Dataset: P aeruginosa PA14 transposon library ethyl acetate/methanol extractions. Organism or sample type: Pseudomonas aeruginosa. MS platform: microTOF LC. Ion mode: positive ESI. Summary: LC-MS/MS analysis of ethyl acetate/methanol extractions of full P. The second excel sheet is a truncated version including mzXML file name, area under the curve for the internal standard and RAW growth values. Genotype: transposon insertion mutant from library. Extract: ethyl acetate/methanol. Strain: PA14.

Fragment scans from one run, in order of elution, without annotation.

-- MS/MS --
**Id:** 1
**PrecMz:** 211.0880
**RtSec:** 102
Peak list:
98.058;72
103.056;78
120.077;61
124.042;48
125.073;58
129.068;67
168.066;1000
169.074;65
181.066;91
183.085;87
184.089;65
196.060;265
197.072;139
197.944;45
198.070;56

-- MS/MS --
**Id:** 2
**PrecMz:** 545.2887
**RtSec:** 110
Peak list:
119.081;160
153.101;107
156.065;64
187.120;62
199.105;151
200.110;81
202.119;129
203.066;95
213.089;108
214.105;62
215.139;1000
216.145;163
230.114;893
244.126;74
263.181;71
266.108;69
270.103;79
271.068;74
283.110;62
285.162;84
303.167;69
313.151;71
314.130;114
316.187;301
317.188;88
331.162;89
432.135;67
443.673;62

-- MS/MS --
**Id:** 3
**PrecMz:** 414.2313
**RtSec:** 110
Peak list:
70.064;109
84.037;43
86.094;49
130.049;66
131.046;41
147.075;595
148.087;45
183.156;41
213.121;389
215.124;43
226.109;52
227.099;88
228.107;41
229.157;97
244.130;1000
245.132;155
346.133;51

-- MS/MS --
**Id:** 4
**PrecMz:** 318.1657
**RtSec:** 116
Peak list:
84.084;434
85.076;117
103.051;195
106.067;108
120.077;187
125.071;120
129.097;201
130.062;219
147.115;292
153.101;297
160.072;117
173.124;283
181.097;187
182.096;184
200.076;120
209.111;155
216.123;134
217.134;187
226.147;294
227.117;703
228.116;137
232.075;131
244.164;481
245.127;140
255.112;455
256.941;117
300.169;1000
301.174;297

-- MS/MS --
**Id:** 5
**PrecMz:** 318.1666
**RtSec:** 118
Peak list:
54.953;95
70.064;260
84.083;115
93.067;65
120.082;200
125.067;76
127.054;69
139.082;69
147.113;65
148.048;83
153.100;176
173.104;65
180.115;93
181.094;180
199.121;67
208.098;65
215.112;93
217.131;119
222.119;67
226.158;95
227.118;323
244.166;269
245.120;78
254.140;143
255.110;147
300.172;1000
301.167;186
311.131;78

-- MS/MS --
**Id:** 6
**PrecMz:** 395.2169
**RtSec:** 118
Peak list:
70.068;152
84.042;132
93.042;77
110.069;802
129.105;105
155.093;552
168.093;82
176.080;127
197.129;80
204.072;80
217.116;718
218.125;107
221.102;225
235.120;82
249.098;416
255.136;84
266.125;1000
267.121;166
276.167;111
284.140;82
287.157;91
300.148;123
314.173;136
328.141;141
339.200;177
345.170;89
346.150;116
363.171;114

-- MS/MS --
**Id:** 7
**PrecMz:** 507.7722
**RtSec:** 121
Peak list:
95.058;111
110.070;170
116.074;141
171.077;121
182.105;127
208.112;170
213.127;216
217.115;1000
223.109;118
229.141;150
235.127;160
237.118;379
249.096;216
266.124;229
267.119;193
279.152;134
286.142;134
295.151;121
300.139;160
314.170;650
320.169;121
327.134;150
345.171;261
346.149;206
363.172;304
447.209;134
473.222;209
474.203;301

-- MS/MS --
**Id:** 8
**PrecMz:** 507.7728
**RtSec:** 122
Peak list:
70.063;121
110.071;205
155.092;130
181.098;94
183.149;69
191.080;151
199.104;73
208.106;95
217.117;1000
218.120;83
235.117;140
237.115;106
246.123;100
266.123;268
296.158;68
300.144;72
314.171;573
315.172;73
328.180;162
328.682;69
345.164;210
346.149;181
363.176;355
446.217;84
473.225;144
474.212;245
476.255;74
491.233;93

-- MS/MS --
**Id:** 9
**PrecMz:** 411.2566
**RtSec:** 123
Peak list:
84.043;56
96.067;50
116.073;157
157.062;45
171.150;120
173.084;49
191.117;52
199.166;41
209.037;50
213.122;1000
214.062;58
214.128;56
215.135;95
217.075;71
218.119;50
229.157;56
231.120;45
234.095;52
254.119;45
263.109;43
268.106;43
291.189;49
312.178;54
341.052;47
350.212;64
355.192;50
409.193;49

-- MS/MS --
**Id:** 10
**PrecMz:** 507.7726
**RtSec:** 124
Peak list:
70.064;279
101.067;154
110.071;240
121.900;130
155.092;259
191.080;424
207.098;147
208.115;202
217.117;1000
218.121;145
226.118;191
237.113;235
264.133;116
266.123;470
301.150;114
314.173;417
328.694;167
337.188;185
337.693;167
345.170;220
346.154;132
363.170;448
364.174;167
446.209;200
473.236;136
474.203;336
476.256;156
491.236;213

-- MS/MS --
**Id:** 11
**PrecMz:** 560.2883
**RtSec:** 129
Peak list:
126.045;65
141.093;113
144.111;58
157.126;56
169.091;155
171.144;60
184.106;139
195.108;60
203.100;372
208.071;55
211.144;63
213.100;71
217.116;1000
218.116;95
225.122;65
231.095;388
244.136;83
245.117;309
247.136;62
263.134;138
264.133;72
272.129;56
294.189;67
316.182;69
327.660;71
390.155;56
391.116;58
560.286;69

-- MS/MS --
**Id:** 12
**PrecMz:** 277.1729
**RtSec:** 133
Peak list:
70.063;1000
71.065;118
84.043;226
86.095;380
98.059;376
102.052;139
115.087;185
125.065;115
130.047;289
136.040;125
137.069;387
142.121;139
147.073;491
148.079;108
161.098;118
165.136;286
166.120;132
169.129;345
170.141;112
183.148;582
192.088;122
197.120;195
201.123;118
209.092;125
211.142;470
227.099;373
244.132;422
264.199;153

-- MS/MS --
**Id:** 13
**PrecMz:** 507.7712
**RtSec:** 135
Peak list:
70.064;132
84.043;129
110.071;326
180.115;375
183.147;156
191.077;315
208.109;221
213.121;178
217.118;1000
218.129;159
226.118;129
237.112;154
266.117;520
267.135;186
314.172;453
315.174;159
328.163;148
345.169;313
346.152;571
347.159;143
351.203;178
363.177;431
364.175;154
446.221;226
473.222;369
474.218;407
475.213;137
491.233;261

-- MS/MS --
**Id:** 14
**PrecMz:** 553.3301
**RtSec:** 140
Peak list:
87.055;130
181.091;101
183.150;249
197.107;125
199.180;148
201.123;122
211.145;371
212.101;214
213.115;101
217.122;125
227.174;356
229.153;1000
230.120;417
231.095;148
239.115;119
244.130;539
245.113;487
261.111;125
266.136;101
267.125;101
308.163;206
309.137;284
325.182;122
326.181;148
348.140;156
354.160;110
423.219;113
440.238;110

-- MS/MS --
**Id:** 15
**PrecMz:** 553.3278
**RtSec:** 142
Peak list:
125.073;65
167.082;97
180.106;63
183.143;91
184.110;73
195.079;104
211.141;288
212.103;396
213.092;266
227.173;77
229.153;747
230.115;1000
231.123;71
239.132;136
244.132;59
245.108;56
267.132;126
309.143;113
325.178;73
326.178;130
343.194;114
346.737;70
352.159;56
440.248;141
441.260;87
463.081;65
486.187;65
551.149;69

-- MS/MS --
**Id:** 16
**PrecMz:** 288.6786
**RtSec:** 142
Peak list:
70.064;158
83.058;80
84.078;95
86.104;78
87.097;60
93.045;95
94.053;80
95.056;69
110.069;1000
116.071;216
145.046;270
152.101;69
162.086;75
166.087;60
170.053;75
178.136;236
179.135;109
180.140;92
184.894;109
185.102;60
200.066;78
206.129;109
207.143;69
223.154;612
224.164;72
229.147;60
242.180;92
251.151;132

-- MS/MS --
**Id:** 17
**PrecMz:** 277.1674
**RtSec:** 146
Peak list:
70.066;288
86.095;652
87.048;80
98.058;80
120.082;82
122.060;98
124.078;98
125.072;356
139.081;196
150.056;80
153.069;100
167.080;1000
178.056;88
183.146;411
184.112;160
185.111;110
195.076;462
196.067;147
208.089;82
210.157;102
211.137;127
212.104;364
213.103;161
220.142;133
229.154;309
239.137;182
263.137;145
264.134;94

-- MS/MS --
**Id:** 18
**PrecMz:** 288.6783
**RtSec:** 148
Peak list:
70.064;63
83.058;113
86.095;43
93.046;52
95.058;65
110.071;1000
111.075;143
116.076;133
153.062;54
161.106;43
175.061;61
178.131;549
179.135;141
181.873;46
211.144;64
223.156;377
224.159;130
251.154;225

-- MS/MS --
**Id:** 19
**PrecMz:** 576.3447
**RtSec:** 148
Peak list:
70.069;95
105.943;107
110.070;442
178.136;316
183.146;706
184.152;99
211.144;840
212.144;168
217.116;81
223.154;949
224.154;164
229.158;193
230.160;71
232.130;69
233.130;128
251.148;1000
252.152;217
323.194;97
326.209;430
327.200;112
327.742;67
330.166;79
341.182;73
365.179;67
433.277;83
439.306;85
461.272;79
497.441;93

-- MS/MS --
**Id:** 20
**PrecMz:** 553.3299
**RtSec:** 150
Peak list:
87.055;112
116.095;68
125.067;70
151.041;84
156.089;79
183.143;236
184.098;117
185.113;126
195.074;115
196.075;75
200.140;115
211.139;137
212.105;304
213.102;95
229.156;1000
230.149;75
239.135;70
245.108;81
307.181;70
309.135;77
325.177;145
326.203;264
343.199;293
351.132;79
378.211;79
423.224;75
439.185;77
440.252;143

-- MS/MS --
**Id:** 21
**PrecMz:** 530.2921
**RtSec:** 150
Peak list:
70.058;70
87.103;70
109.074;77
120.077;164
127.088;119
155.079;306
184.158;66
206.093;117
207.143;64
208.107;68
217.128;117
229.154;1000
240.211;74
245.127;162
253.114;64
261.127;66
264.133;74
279.102;85
284.137;79
289.094;68
292.148;85
302.149;134
336.710;109
381.064;70
383.217;117
403.245;83
416.186;70
457.515;147

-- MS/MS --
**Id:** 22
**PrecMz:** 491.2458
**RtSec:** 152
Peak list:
70.064;89
86.090;83
112.024;69
120.079;183
136.077;118
154.069;89
178.101;56
184.095;64
196.056;58
197.129;60
199.107;172
201.110;118
217.133;254
225.160;65
227.105;145
228.097;64
233.128;64
245.126;1000
246.134;58
263.135;137
281.695;64
297.125;77
327.210;69
344.185;200
364.162;65
375.241;65
376.175;191
468.156;62

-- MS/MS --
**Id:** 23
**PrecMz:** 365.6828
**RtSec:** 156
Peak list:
84.043;72
84.084;229
85.080;98
116.067;77
120.076;98
123.107;90
128.071;82
129.098;103
130.085;361
139.086;93
143.103;82
147.111;366
148.113;90
167.079;1000
168.083;302
191.090;103
199.130;82
202.102;106
215.080;75
217.129;356
218.123;95
226.155;224
234.144;80
244.164;951
245.194;155
246.115;111
284.130;106
285.184;80

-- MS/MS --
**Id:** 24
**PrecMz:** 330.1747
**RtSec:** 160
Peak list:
70.063;450
71.065;101
72.079;177
84.044;240
102.054;174
118.088;376
120.078;341
121.083;207
136.159;90
137.068;114
141.102;488
142.101;123
151.089;191
152.090;411
169.095;992
170.102;101
174.014;112
183.109;251
199.109;343
213.233;117
217.133;1000
227.101;259
245.133;275
270.161;640
271.158;123
298.152;809
299.154;166
326.160;106

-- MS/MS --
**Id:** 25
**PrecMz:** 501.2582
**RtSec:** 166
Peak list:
115.087;84
127.088;103
135.053;98
136.077;274
155.080;310
167.148;93
183.147;215
203.062;115
213.086;267
214.071;91
217.136;293
223.137;81
230.116;1000
231.113;143
233.127;277
234.126;91
245.125;181
247.154;91
252.123;210
261.125;157
269.166;81
301.187;148
316.143;100
337.219;277
365.216;186
371.207;143
408.183;157
484.280;98

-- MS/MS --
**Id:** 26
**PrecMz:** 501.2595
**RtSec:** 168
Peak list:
70.065;225
127.083;73
136.074;103
137.075;106
155.081;520
183.145;423
204.140;75
213.088;281
217.132;260
218.128;64
230.114;1000
231.115;72
233.131;198
234.134;66
239.125;72
240.171;138
245.125;66
252.134;257
253.130;77
261.123;257
301.189;143
318.141;71
337.224;341
338.223;147
365.217;190
399.203;104
408.195;71
484.288;69

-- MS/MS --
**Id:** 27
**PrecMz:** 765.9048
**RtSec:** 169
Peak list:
120.081;48
127.088;68
155.080;373
183.150;135
217.133;92
229.153;1000
233.131;42
240.169;62
252.131;80
261.122;73
273.128;62
274.157;46
302.149;123
337.225;101
338.232;83
365.219;204
376.225;57
399.203;46
440.246;48
513.288;40
530.294;222
531.292;59
552.272;44
594.320;119
595.337;64

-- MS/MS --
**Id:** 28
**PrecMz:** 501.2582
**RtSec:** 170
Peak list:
70.064;272
120.082;132
127.083;142
136.075;115
137.076;147
155.078;750
183.148;600
184.080;160
188.067;102
213.085;233
217.128;325
226.099;135
229.095;665
230.113;1000
231.100;132
233.125;275
240.167;160
245.123;127
246.124;100
252.129;110
258.138;102
261.123;320
269.163;198
301.195;102
337.223;562
341.181;100
399.201;120
484.292;100

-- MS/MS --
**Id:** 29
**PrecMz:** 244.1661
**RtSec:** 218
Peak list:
147.057;39
156.080;56
159.065;612
159.153;37
160.066;93
168.081;56
172.075;255
173.076;54
174.056;54
175.061;69
184.074;130
185.083;49
186.092;44
187.050;54
199.094;52
214.090;47
229.099;35
242.163;76
244.170;1000

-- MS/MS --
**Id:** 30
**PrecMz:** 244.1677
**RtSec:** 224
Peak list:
84.957;25
132.077;31
133.046;30
134.055;24
144.046;26
147.069;22
155.071;20
158.080;22
159.067;271
160.071;68
162.176;22
168.079;51
172.070;62
173.083;61
175.061;30
184.075;118
185.076;88
186.052;41
188.098;31
189.078;24
204.072;26
242.151;149
244.168;1000

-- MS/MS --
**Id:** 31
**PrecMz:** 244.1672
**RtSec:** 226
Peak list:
118.060;42
123.114;35
141.067;34
142.060;33
158.061;39
159.064;802
160.068;61
168.079;81
172.072;203
173.081;72
175.069;66
184.074;73
185.104;37
242.152;221
244.169;1000

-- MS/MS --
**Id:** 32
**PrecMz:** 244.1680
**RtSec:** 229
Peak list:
130.065;52
145.054;31
158.059;143
159.068;522
160.068;52
168.073;30
169.082;48
172.075;206
173.072;79
175.061;39
184.071;240
185.081;90
186.057;38
188.074;41
198.079;40
242.148;234
244.167;1000

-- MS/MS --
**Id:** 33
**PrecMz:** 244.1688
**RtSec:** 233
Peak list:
92.061;15
147.066;16
159.067;367
160.070;113
172.074;153
173.086;40
184.075;125
185.079;54
186.083;43
242.154;85
244.167;1000

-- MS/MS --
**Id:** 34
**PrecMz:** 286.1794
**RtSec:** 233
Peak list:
77.026;82
105.032;85
121.043;88
158.059;133
159.066;841
160.071;181
162.053;164
172.072;96
173.067;116
174.050;85
175.056;116
180.080;88
183.062;320
184.076;448
185.081;82
186.056;278
187.058;82
188.065;133
197.086;79
198.087;425
200.066;127
206.986;88
226.117;94
228.231;105
247.132;74
268.157;88
284.201;142
286.181;1000

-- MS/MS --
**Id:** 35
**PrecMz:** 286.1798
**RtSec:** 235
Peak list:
95.120;49
158.056;140
159.068;305
160.071;73
161.081;66
162.056;41
163.064;46
171.069;53
172.077;107
175.064;198
176.070;56
183.067;126
184.076;186
185.078;106
186.081;90
188.074;58
198.092;237
199.114;44
200.069;70
202.091;43
210.089;61
212.103;41
214.137;46
226.124;49
240.135;83
268.174;41
284.165;78
286.178;1000

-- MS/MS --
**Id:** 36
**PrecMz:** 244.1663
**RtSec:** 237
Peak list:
120.077;72
158.063;65
159.068;550
160.078;164
171.053;95
172.080;119
175.061;90
185.076;50
186.052;179
189.061;77
201.078;65
202.085;92
244.168;1000

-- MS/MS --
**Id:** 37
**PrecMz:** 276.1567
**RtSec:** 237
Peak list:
93.055;119
133.053;65
146.058;129
147.065;74
149.043;94
158.054;187
159.071;194
161.082;77
163.062;65
170.062;61
172.080;74
174.050;106
175.061;1000
176.071;158
178.042;84
180.115;68
186.085;168
188.069;187
189.078;74
191.064;106
202.080;242
212.238;77
216.109;97
230.123;87
273.204;165
274.181;584
276.157;274

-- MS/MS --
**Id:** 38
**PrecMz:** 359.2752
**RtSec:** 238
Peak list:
84.072;46
145.054;64
153.132;48
159.064;108
160.080;64
162.054;72
163.058;66
171.946;50
172.071;70
175.061;64
186.084;48
217.132;50
248.009;50
258.149;48
260.165;1000
261.171;253
262.293;40
282.146;56
305.112;42
316.099;48
340.229;40

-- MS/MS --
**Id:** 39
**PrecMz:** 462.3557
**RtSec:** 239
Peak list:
81.066;69
85.044;85
86.071;98
102.087;93
121.106;69
132.047;88
163.118;80
203.135;85
219.171;210
220.167;82
231.091;64
249.144;88
250.171;143
259.163;50
264.174;61
266.177;448
267.167;53
280.018;74
285.054;125
306.206;151
322.229;236
362.266;578
362.436;56
363.264;170
392.134;88
406.283;53
462.355;1000

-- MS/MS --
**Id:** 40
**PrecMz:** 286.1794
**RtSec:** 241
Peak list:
130.062;112
146.055;145
158.058;196
159.064;655
160.073;208
162.051;177
171.066;100
172.075;216
173.080;57
174.054;67
175.060;349
183.071;118
184.076;394
185.080;151
187.054;82
188.069;224
197.082;143
198.088;457
199.090;110
200.070;63
207.767;67
214.122;71
226.114;104
227.116;71
240.225;63
268.168;110
284.191;116
286.179;1000

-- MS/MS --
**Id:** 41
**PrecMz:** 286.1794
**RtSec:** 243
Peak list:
128.064;33
130.063;49
146.063;109
156.076;36
158.058;48
159.066;438
160.069;50
162.054;139
172.077;55
174.058;35
175.061;208
176.078;39
183.072;131
184.076;211
185.084;121
186.081;32
188.071;87
198.092;406
199.096;120
200.069;71
202.083;44
212.109;127
226.120;73
228.145;32
240.130;46
241.140;42
284.202;35
286.179;1000

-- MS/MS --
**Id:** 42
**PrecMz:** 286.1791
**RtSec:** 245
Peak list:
130.065;47
146.059;68
158.059;87
159.067;354
160.069;44
162.054;118
163.053;74
168.081;60
170.054;52
172.074;128
175.063;158
176.066;110
183.068;166
184.074;495
185.078;75
186.075;70
187.054;50
188.074;81
197.078;55
198.089;761
199.095;81
200.078;44
210.108;47
212.104;82
216.100;75
270.176;46
284.202;45
286.178;1000

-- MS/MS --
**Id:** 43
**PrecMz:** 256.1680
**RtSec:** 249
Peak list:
104.049;119
119.067;143
130.063;89
132.048;65
140.047;126
146.062;82
150.134;119
159.067;570
160.068;106
162.062;102
166.844;72
169.083;109
172.076;270
174.053;106
175.064;887
182.062;92
184.072;420
185.083;201
186.052;1000
188.069;229
198.086;116
200.073;75
202.086;119

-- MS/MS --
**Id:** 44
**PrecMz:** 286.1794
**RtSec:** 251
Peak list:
145.055;62
146.058;59
158.058;82
159.065;345
160.068;57
162.051;169
168.077;46
171.066;51
172.076;142
173.083;48
175.061;145
176.066;49
183.067;128
184.075;465
185.084;97
186.060;71
196.071;50
198.090;483
199.097;137
200.072;72
201.077;50
212.107;54
214.115;57
226.119;69
240.139;72
268.165;47
284.203;50
286.180;1000

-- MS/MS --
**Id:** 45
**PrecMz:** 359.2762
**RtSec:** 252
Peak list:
153.124;43
154.128;49
175.063;335
189.085;51
260.163;1000
261.171;337

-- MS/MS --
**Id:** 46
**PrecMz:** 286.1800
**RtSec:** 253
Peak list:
144.043;42
156.078;46
158.060;119
159.067;547
160.071;86
162.057;187
172.072;279
173.081;35
174.056;42
175.062;184
176.065;44
183.066;89
184.073;408
185.081;103
186.064;150
187.054;34
188.070;144
196.077;55
198.092;501
199.094;86
210.089;39
212.107;127
226.123;57
240.140;89
268.167;57
270.184;33
284.200;59
286.179;1000

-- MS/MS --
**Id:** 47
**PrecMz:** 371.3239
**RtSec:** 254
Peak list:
109.095;60
154.056;93
158.102;93
184.080;63
185.076;76
186.083;52
202.136;55
208.981;68
211.217;57
217.103;90
260.159;82
268.263;1000
269.254;313
270.180;256
272.198;379
274.182;98
276.149;63
309.694;60
349.127;76

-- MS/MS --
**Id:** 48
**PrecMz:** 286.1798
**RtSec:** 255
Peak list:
144.042;44
145.051;54
146.058;133
156.080;42
158.058;128
159.068;783
160.070;84
162.051;274
171.072;52
172.074;349
173.080;55
174.055;65
175.062;205
183.067;190
184.076;453
185.082;151
186.084;240
187.067;45
188.069;141
198.090;496
199.097;64
200.098;66
202.086;104
212.106;52
226.121;94
240.139;101
284.197;90
286.179;1000

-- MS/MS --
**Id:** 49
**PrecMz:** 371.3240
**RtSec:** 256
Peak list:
111.115;65
122.076;58
167.140;85
173.093;53
182.191;65
184.072;53
185.076;65
213.065;51
230.162;89
255.218;60
258.159;46
267.126;63
268.262;1000
269.277;106
270.186;275
270.281;58
271.194;53
272.200;181
273.202;109
274.172;138
333.106;53

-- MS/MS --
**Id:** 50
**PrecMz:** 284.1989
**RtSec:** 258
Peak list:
130.067;54
146.059;72
147.067;75
156.082;171
158.057;200
159.067;628
160.072;111
162.051;160
171.072;65
172.074;246
174.055;139
175.062;240
176.067;113
183.067;160
184.075;495
185.081;215
186.060;228
188.069;107
196.074;87
197.074;68
198.091;1000
199.088;53
202.087;81
212.109;187
213.112;56
226.123;82
240.136;165
268.176;58

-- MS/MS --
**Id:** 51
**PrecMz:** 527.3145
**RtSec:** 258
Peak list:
161.017;101
169.050;97
185.077;75
211.131;236
270.184;1000
271.190;161
272.198;135
273.224;75
287.190;105
288.185;71
323.096;135
357.202;112
381.265;112
382.273;120
465.252;112
527.321;176
